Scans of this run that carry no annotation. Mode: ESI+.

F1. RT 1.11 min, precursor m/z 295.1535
short at m/z 86.0670 119.0236 165.0741 166.0649.
medium at m/z 120.0555.
tall at m/z 136.0383 164.0722.

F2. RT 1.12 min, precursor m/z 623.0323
short at m/z 125.9665 289.9312 291.9269 331.9458 351.9533 353.9447 413.9688 415.9658 457.9782 541.0031.
medium at m/z 393.9633 455.9829 475.9899 477.9848 558.0143.
tall at m/z 540.0041 623.0325.

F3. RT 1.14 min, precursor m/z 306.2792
short at m/z 161.1103 219.1759.
medium at m/z 306.2784.
tall at m/z 218.1731.

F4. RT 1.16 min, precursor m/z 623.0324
short at m/z 269.9236 289.9333 331.9437 351.9525 373.9579 413.9701 415.9669 455.9846 457.9796 541.0059 559.0180.
medium at m/z 393.9631 475.9899 477.9848 558.0163.
tall at m/z 540.0039 623.0323.

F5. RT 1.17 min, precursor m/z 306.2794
short at m/z 161.1108 219.1773.
medium at m/z 306.2797.
tall at m/z 218.1738.

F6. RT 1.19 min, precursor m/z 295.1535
short at m/z 137.0553 164.0723.
medium at m/z 86.0668 91.0251 119.0235 120.0555.
tall at m/z 136.0510.

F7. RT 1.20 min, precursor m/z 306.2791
short at m/z 161.1102 176.9656 219.1749.
medium at m/z 306.2786.
tall at m/z 218.1735.

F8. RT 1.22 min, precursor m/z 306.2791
short at m/z 219.1773 230.9996.
medium at m/z 306.2787.
tall at m/z 218.1736.

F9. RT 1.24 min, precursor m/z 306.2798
short at m/z 194.9793 197.0627 212.9893 219.1771.
medium at m/z 306.2776.
tall at m/z 218.1735.

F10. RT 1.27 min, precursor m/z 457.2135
short at m/z 86.0671 96.0152 107.0214 116.0456 121.0030 121.0404 138.0329 169.1122 187.0550 210.0944 213.1050 214.0698 260.0801 295.1537 297.1366 327.1647 375.1854 402.3387 403.1816 422.1944 454.2223.
medium at m/z 136.0512 164.0862 230.1214 280.1049 374.1690 421.1937.
tall at m/z 373.1677.

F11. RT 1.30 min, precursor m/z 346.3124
short at m/z 86.0676 113.0901 144.0559 218.1746 230.1730 233.1927 244.1896 247.2030 274.2236 275.2333 301.2513 330.2859.
medium at m/z 84.0511 273.2188 329.2846.
tall at m/z 112.0854 232.1902 344.2960 346.3112.

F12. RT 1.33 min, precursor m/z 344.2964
short at m/z 230.1755 233.1936 244.1904 246.2060 247.2040 274.2255 301.2523.
medium at m/z 84.0510 112.0855 273.2198 275.2354 329.2842.
tall at m/z 232.1902 344.2963.

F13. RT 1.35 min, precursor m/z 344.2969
short at m/z 230.1734 233.1935 244.1907 246.2062 247.2053 274.2219 276.2365 301.2516 329.2856.
medium at m/z 84.0507 112.0858 273.2188 275.2352.
tall at m/z 232.1900 344.2965.

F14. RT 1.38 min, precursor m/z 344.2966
short at m/z 230.1743 233.1940 244.1918 246.2070 274.2235 276.2400 301.2522 329.2855.
medium at m/z 84.0509 112.0858 273.2192 275.2352.
tall at m/z 232.1902 344.2964.

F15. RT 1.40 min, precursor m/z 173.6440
short at m/z 91.0252 105.0428 112.0855 116.0728 117.0431 119.0598 130.0875 133.0781 146.0840 147.0947 159.0947 160.1009 161.1108 165.1298.
medium at m/z 84.0508 131.0612 145.0778.
tall at m/z 151.1130.

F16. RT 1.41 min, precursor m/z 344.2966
short at m/z 230.1761 233.1931 244.1906 246.2070 274.2222 276.2373 301.2515 329.2855.
medium at m/z 84.0508 112.0855 273.2197.
tall at m/z 232.1903 275.2351 344.2968.

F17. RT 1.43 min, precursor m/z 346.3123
short at m/z 230.1744 244.1902 274.2229 276.2383 301.2523 329.2846.
medium at m/z 84.0513 112.0861 233.1933 246.2075 273.2199 344.2967.
tall at m/z 232.1904 275.2348 346.3117.

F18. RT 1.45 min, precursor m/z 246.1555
short at m/z 81.0428 86.0676 118.0381 131.0612 143.0611 144.0616 144.0798 145.0794 146.0375 151.1138 170.0368 187.0758 188.0515 218.1733 246.1533.
tall at m/z 84.9990.

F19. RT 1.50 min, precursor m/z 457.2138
short at m/z 86.0670 138.0337 160.0554 164.0845 173.0744 186.1773 187.0558 212.1116 214.1098 218.0646 243.2444 246.1006 262.0937 297.1338 327.1570 422.1935 439.1972.
medium at m/z 136.0520 213.1070 214.0700 230.1205 280.1053 295.1512 374.1686 375.1736 403.1739 421.1896.
tall at m/z 373.1677.

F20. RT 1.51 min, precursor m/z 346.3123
short at m/z 112.0851 244.1900 247.2089 276.2383 301.2531 329.2838.
medium at m/z 84.0511 233.1937 246.2071 273.2196 344.2965 346.3119.
tall at m/z 232.1901 275.2348.

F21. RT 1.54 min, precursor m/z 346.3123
short at m/z 112.0857 244.1916 247.2081 276.2387 301.2522 329.2860.
medium at m/z 84.0513 233.1932 246.2067 273.2194 344.2966 346.3120.
tall at m/z 232.1901 275.2353.

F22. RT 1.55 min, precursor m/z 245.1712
short at m/z 69.0375 86.0028 87.0704 132.0778 144.0787 151.0530 187.0776 218.1739.
tall at m/z 84.9989 86.0667.

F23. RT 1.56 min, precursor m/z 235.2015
short at m/z 161.1111 219.1769.
medium at m/z 235.2011.
tall at m/z 218.1734.

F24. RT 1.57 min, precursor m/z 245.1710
short at m/z 69.0385 132.0784 151.0533 187.0764 218.1730.
medium at m/z 84.9988.
tall at m/z 86.0669.

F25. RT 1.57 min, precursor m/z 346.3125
short at m/z 84.0513 112.0856 244.1908 247.2084 276.2380 301.2520 329.2842.
medium at m/z 233.1942 246.2056 273.2199 344.2966.
tall at m/z 232.1902 275.2350 346.3117.

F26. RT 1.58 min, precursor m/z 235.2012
short at m/z 161.1113 219.1768.
medium at m/z 235.2009.
tall at m/z 218.1736.

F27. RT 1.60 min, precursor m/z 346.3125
short at m/z 84.0511 112.0854 244.1915 301.2521 329.2857.
medium at m/z 233.1933 246.2063 273.2190 276.2390 344.2962.
tall at m/z 232.1903 275.2351 346.3116.

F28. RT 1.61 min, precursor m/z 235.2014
short at m/z 131.0614 159.0963 161.1109.
medium at m/z 219.1763 235.2013.
tall at m/z 218.1733.

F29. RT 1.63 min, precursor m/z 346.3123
short at m/z 84.0510 112.0863 233.1930 244.1921 273.2186 276.2386 301.2519 329.2840.
medium at m/z 246.2065 344.2961.
tall at m/z 232.1901 275.2348 346.3109.

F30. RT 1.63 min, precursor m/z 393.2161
short at m/z 116.0443 120.0558 151.0728 165.0891 168.0809 180.0833 182.0975 194.1008 198.0942 210.0940 217.1092 218.1738 231.1254 242.0857 248.1342 263.1620 308.1554 310.1709 339.1821 357.1938.
medium at m/z 150.0682 164.0858 212.1102 216.1063 307.1528 309.1702 355.1782.
tall at m/z 230.1222.

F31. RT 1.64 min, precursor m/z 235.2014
short at m/z 91.0268 105.0426 131.0600 133.0757 145.0774 159.0943 161.1107.
medium at m/z 219.1780 235.2012.
tall at m/z 218.1735.

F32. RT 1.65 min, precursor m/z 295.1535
short at m/z 137.0545 219.1759 293.1605 293.2460.
medium at m/z 91.0256 119.0234 218.1728.
tall at m/z 136.0517.

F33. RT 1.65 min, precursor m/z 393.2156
short at m/z 98.0672 116.0439 120.0560 128.0828 151.0710 182.1004 194.1001 198.0936 210.0938 217.1073 229.1376 231.1265 242.0877 248.1338 310.1719 311.1762 339.1798 356.1801 357.1945 373.1842.
medium at m/z 150.0692 164.0854 212.1114 216.1061 307.1536 309.1702 355.1773.
tall at m/z 230.1228.

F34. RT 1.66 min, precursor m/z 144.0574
short at m/z 86.0721 89.0077 91.0235 101.0113 103.0248 103.9802 105.0181 116.0356 117.0316 118.0349 126.0209 127.0280 142.0418.
medium at m/z 77.0063 115.0288 128.0247.
tall at m/z 144.0575.

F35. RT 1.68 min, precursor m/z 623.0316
short at m/z 125.9664 269.9250 287.9356 289.9317 290.9150 291.9282 311.9375 331.9426 351.9498 413.9711 415.9691 457.9807 541.0089 559.0172.
medium at m/z 393.9653 455.9833 475.9892 477.9843 558.0142.
tall at m/z 540.0043 623.0316.

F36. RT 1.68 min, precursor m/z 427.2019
short at m/z 86.0669 116.0441 127.0138 144.0580 166.0648 171.0622 182.1020 196.0789 199.0781 202.0697 203.0631 210.0743 217.1100 228.0872 230.1032 246.0978 265.1190 392.1831.
medium at m/z 120.0551 150.0678 198.0728 216.1059 264.1096 297.1471 344.1601 373.1663 391.1764.
tall at m/z 343.1560.

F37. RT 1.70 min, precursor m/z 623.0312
short at m/z 289.9298 329.9457 331.9443 351.9506 413.9698 415.9687 457.9785 478.9843 541.0059.
medium at m/z 393.9647 455.9833 475.9895 477.9846 558.0150.
tall at m/z 540.0042 623.0308.

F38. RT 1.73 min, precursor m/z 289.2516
short at m/z 84.0507 159.0948 201.1452 219.1767.
tall at m/z 218.1735 289.2515.

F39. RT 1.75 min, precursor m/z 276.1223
short at m/z 117.0448 118.0388 130.0411 132.0569 142.0422 151.0542 169.0639 170.0402 179.0498 189.0531 197.0602 205.0794.
medium at m/z 144.0576 159.0707.
tall at m/z 146.0363 188.0509.

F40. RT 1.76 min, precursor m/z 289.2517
short at m/z 84.0512 145.0783 159.0952 201.1460 219.1771.
tall at m/z 218.1735 289.2513.

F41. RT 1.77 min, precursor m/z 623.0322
short at m/z 289.9337 329.9500 331.9409 351.9502 413.9716 415.9680 457.9834 541.0061.
medium at m/z 393.9631 455.9828 475.9889 477.9855 558.0154.
tall at m/z 540.0046 623.0315.

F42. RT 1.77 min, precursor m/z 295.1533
short at m/z 91.0253 137.0542.
medium at m/z 119.0234 218.1739.
tall at m/z 136.0521.

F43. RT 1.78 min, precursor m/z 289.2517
short at m/z 84.0511 159.0955 201.1460 219.1770.
tall at m/z 218.1735 289.2515.

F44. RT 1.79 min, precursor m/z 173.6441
short at m/z 70.0335 91.0262 105.0423 107.0589 112.0841 116.0732 117.0435 119.0592 130.0877 131.0609 133.0773 145.0773 146.0855 147.0933 152.1168 159.0954 160.0992.
medium at m/z 84.0516 165.1301.
tall at m/z 151.1132.

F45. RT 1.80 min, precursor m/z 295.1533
short at m/z 137.0552 218.1744.
medium at m/z 91.0251 119.0233.
tall at m/z 136.0518.

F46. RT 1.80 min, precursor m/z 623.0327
short at m/z 269.9240 289.9308 331.9446 351.9516 353.9485 413.9692 415.9654 455.9847 457.9780 541.0070.
medium at m/z 393.9637 475.9887 477.9852 558.0148.
tall at m/z 540.0034 623.0311.

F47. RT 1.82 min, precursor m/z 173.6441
short at m/z 105.0418 107.0580 116.0735 117.0442 119.0586 130.0885 131.0614 133.0773 145.0785 147.0943 159.0952.
medium at m/z 84.0511 165.1301.
tall at m/z 151.1131.

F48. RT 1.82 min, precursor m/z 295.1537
short at m/z 137.0545 218.1737.
medium at m/z 91.0248 119.0234.
tall at m/z 136.0518.

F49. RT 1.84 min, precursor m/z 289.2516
short at m/z 84.0509 145.0781 159.0953 201.1455 219.1767.
tall at m/z 218.1735 289.2513.

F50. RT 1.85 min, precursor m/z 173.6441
short at m/z 91.0252 105.0429 107.0577 112.0853 116.0733 117.0425 119.0593 130.0881 131.0622 133.0759 145.0788 145.1125 147.0925 159.0955 161.1109.
medium at m/z 84.0514 165.1297.
tall at m/z 151.1131.

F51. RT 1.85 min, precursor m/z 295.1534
short at m/z 137.0549 218.1739 293.1582.
medium at m/z 91.0252 119.0235.
tall at m/z 136.0518.

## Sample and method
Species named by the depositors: Several mushrooms species
Instrument: impact HD
Study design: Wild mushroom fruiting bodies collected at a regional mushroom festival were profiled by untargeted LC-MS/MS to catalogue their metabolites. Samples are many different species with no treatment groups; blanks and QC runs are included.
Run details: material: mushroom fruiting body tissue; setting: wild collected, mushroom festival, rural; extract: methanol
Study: Mount Pisgah Mushrooms 2019 Samples
